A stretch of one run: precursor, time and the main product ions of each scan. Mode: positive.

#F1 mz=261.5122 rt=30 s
157.1348/22
201.0178/17
213.0175/38
231.0276/46
233.0247/15
243.0648/100
244.0663/20
245.0601/38

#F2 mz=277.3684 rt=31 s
239.1058/25
261.0753/100

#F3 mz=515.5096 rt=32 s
239.1066/12
277.0622/100
278.0645/12
279.0597/12

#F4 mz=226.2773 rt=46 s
154.0737/8
181.1343/16
209.1284/100
210.1323/16

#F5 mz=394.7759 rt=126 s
175.1184/39
185.1655/57
226.1173/100
230.1130/23
233.1319/19
239.1492/17
240.1352/26
258.1084/16
286.1880/43
287.1906/20
302.6683/30
302.9224/21
303.2135/37
309.1719/15
310.1047/19
323.8444/20
327.1311/25
328.1171/18
329.6800/19
379.2030/24
379.6942/23
388.2087/19

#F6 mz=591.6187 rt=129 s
213.1604/7
388.2073/6
419.2170/10
436.7315/34
437.2341/16
437.7361/7
485.2586/100
485.7589/52
486.2613/14

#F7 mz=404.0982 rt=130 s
175.1192/33
185.1644/72
198.1234/41
216.0995/34
226.1176/71
236.1492/24
241.0820/46
258.1072/34
300.8243/27
309.1212/26
327.1277/22
331.2236/24
345.1426/31
355.1602/46
372.6859/41
393.6974/67
394.1945/40
402.2079/100

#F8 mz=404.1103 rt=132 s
175.1202/58
185.1653/89
213.1594/29
226.1189/96
241.0820/45
300.8260/34
304.1740/34
333.1782/53
338.1768/35
344.2239/33
345.1398/39
355.1608/58
372.6832/35
384.6907/30
385.1859/31
390.2081/43
394.8919/65
402.2089/100

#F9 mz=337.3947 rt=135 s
173.1291/38
183.1115/15
185.1645/18
201.1229/18
204.1360/6
213.1617/7
228.1724/9
244.1281/20
245.1324/6
261.1561/100
262.1606/12
271.1380/6
282.1798/6

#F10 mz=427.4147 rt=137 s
185.1657/100
209.0926/35
216.0972/28
226.1181/85
241.0798/30
251.1141/28
254.1581/46
309.6760/28
318.8342/29
324.8394/30
355.1618/70
356.8524/43
357.1915/30
368.2057/43
373.6992/31
374.1973/38
389.1693/32
420.2092/36

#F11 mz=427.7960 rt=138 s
185.1657/85
213.1574/43
226.1190/100
227.1207/49
246.1539/53
309.1783/66
318.1722/54
327.1306/37
345.1386/38
355.1618/72
356.8579/68
373.6980/53
391.2308/53
402.2125/37
403.8947/64
404.2280/39
418.2412/76

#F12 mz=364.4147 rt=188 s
185.1040/7
187.1082/26
188.1128/5
211.1538/6
253.1656/100
254.1682/18
270.1919/28
271.1974/5
296.2049/5
312.2007/6
329.2297/6
339.2141/4
341.2651/10
352.2343/9

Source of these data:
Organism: Sorangium cellulosum
MS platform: maXis 4G
Run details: medium: M medium; extract: culture extract; method: auto-MS2; strain: So ceGT47
Data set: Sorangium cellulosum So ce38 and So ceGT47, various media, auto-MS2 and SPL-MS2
